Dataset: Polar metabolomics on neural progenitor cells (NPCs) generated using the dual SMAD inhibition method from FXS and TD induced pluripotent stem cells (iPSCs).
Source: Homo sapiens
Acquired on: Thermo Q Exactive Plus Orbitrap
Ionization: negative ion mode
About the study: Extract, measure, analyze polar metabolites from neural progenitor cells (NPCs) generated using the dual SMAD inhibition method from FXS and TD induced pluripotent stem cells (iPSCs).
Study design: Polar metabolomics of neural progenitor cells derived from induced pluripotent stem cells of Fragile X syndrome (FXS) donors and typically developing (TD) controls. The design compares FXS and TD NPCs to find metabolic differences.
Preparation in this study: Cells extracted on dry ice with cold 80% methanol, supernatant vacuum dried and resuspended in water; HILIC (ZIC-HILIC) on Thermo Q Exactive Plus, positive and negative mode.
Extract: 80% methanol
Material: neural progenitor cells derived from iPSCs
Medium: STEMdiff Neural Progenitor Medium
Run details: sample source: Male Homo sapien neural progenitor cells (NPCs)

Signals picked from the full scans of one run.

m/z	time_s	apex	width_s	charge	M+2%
122.032	190	1.5e5	31	-	-
135.011	191	2.9e5	16	-	-
142.050	192	1.6e5	56	-	-
91.039	192	1.3e5	94	-	-
122.966	192	1.3e5	13	-	-
117.020	195	5.7e5	7	-	-
118.003	195	2.6e5	6	-	-
83.032	195	1.9e5	34	-	-
216.052	195	1.8e5	16	-	-
178.026	195	1.5e5	24	-	-
199.081	195	1.4e5	10	-	-
176.065	195	1.4e5	20	-	-
129.029	195	1.4e5	13	-	-
190.081	195	1.3e5	9	-	-
156.040	195	1.3e5	14	-	-
242.104	197	3.1e5	8	-	-
134.046	197	2.3e5	6	-	-
207.088	197	2.1e5	20	-	-
178.072	197	2.1e5	19	-	-
215.068	197	1.7e5	7	-	-
186.066	197	1.4e5	14	-	-
131.060	197	1.4e5	21	-	-
214.109	197	1.4e5	13	-	-
148.070	197	1.4e5	19	-	-
108.027	197	1.4e5	10	-	-
170.071	197	1.4e5	11	-	-
181.051	197	1.4e5	13	-	-
119.048	197	1.3e5	11	-	-
160.087	197	1.3e5	11	-	-
215.104	197	1.3e5	23	-	-
106.036	201	1.7e5	11	-	-
171.102	202	1.4e5	49	-	-
129.018	202	1.3e5	16	-	-
183.066	204	1.2e6	13	1	-
176.038	204	5.2e5	19	-	-
140.034	205	1.9e5	19	-	-
102.055	207	1.6e5	77	-	-
107.043	208	1.2e6	7	-	-
117.054	208	1.4e5	19	-	-
298.914	210	1.3e5	72	-	-
96.968	212	1.9e5	70	-	-
228.932	212	1.4e5	55	-	-
94.003	214	1.2e6	9	-	-
74.023	214	9.9e5	37	-	-
117.019	214	8.1e5	6	-	-
104.024	214	6.5e5	9	-	-
84.019	214	4.1e5	7	-	-
126.030	214	3.4e5	6	-	-
106.044	214	3.0e5	21	-	-
164.057	214	2.6e5	6	-	-
127.014	214	2.6e5	7	-	-
139.014	214	2.4e5	21	-	-
198.954	214	2.3e5	97	-	-
85.003	214	2.3e5	7	-	-
220.084	214	2.3e5	4	-	-
215.068	214	2.3e5	9	-	-
112.003	214	1.9e5	11	-	-
101.982	214	1.8e5	7	-	-
130.050	214	1.6e5	22	-	-
199.081	214	1.6e5	13	-	-
195.052	214	1.6e5	13	-	-
126.066	214	1.6e5	20	-	-
190.081	214	1.5e5	26	-	-
119.048	214	1.5e5	11	-	-
179.093	214	1.5e5	11	-	-
221.068	214	1.4e5	3	-	-
181.072	214	1.4e5	11	-	-
112.998	214	1.4e5	16	-	-
186.041	214	1.4e5	10	-	-
163.050	214	1.4e5	13	-	-
103.029	214	1.3e5	19	-	-
143.070	217	1.3e5	36	-	-
203.001	218	2.9e5	10	-	-
258.921	218	2.2e5	69	-	-
150.055	221	2.8e5	14	-	-
133.991	221	1.5e5	14	-	-
117.020	223	4.0e5	9	-	-
107.049	223	3.2e5	90	-	-
106.036	223	1.6e5	9	-	-
191.082	224	2.5e5	20	-	-
279.164	225	2.8e5	114	-	-
122.966	225	1.4e5	47	-	-
166.050	227	1.4e5	21	-	-
170.996	228	2.6e5	114	-	-
117.019	233	3.1e5	4	-	-
162.959	233	2.3e5	63	-	-
87.044	234	5.1e5	50	-	-
172.957	234	4.6e5	69	-	-
103.998	234	2.2e5	148	-	-
117.019	237	3.1e5	6	-	-
252.088	237	1.9e5	19	-	-
106.036	237	1.6e5	6	-	-
136.990	237	1.4e5	10	-	-
220.936	238	1.3e5	67	-	-
162.022	240	7.3e5	20	-	-
192.033	240	3.1e5	21	-	-
220.084	243	2.6e5	4	-	-
122.024	243	2.0e5	14	-	-
103.039	244	1.5e5	20	-	-
117.019	247	8.3e5	6	-	-
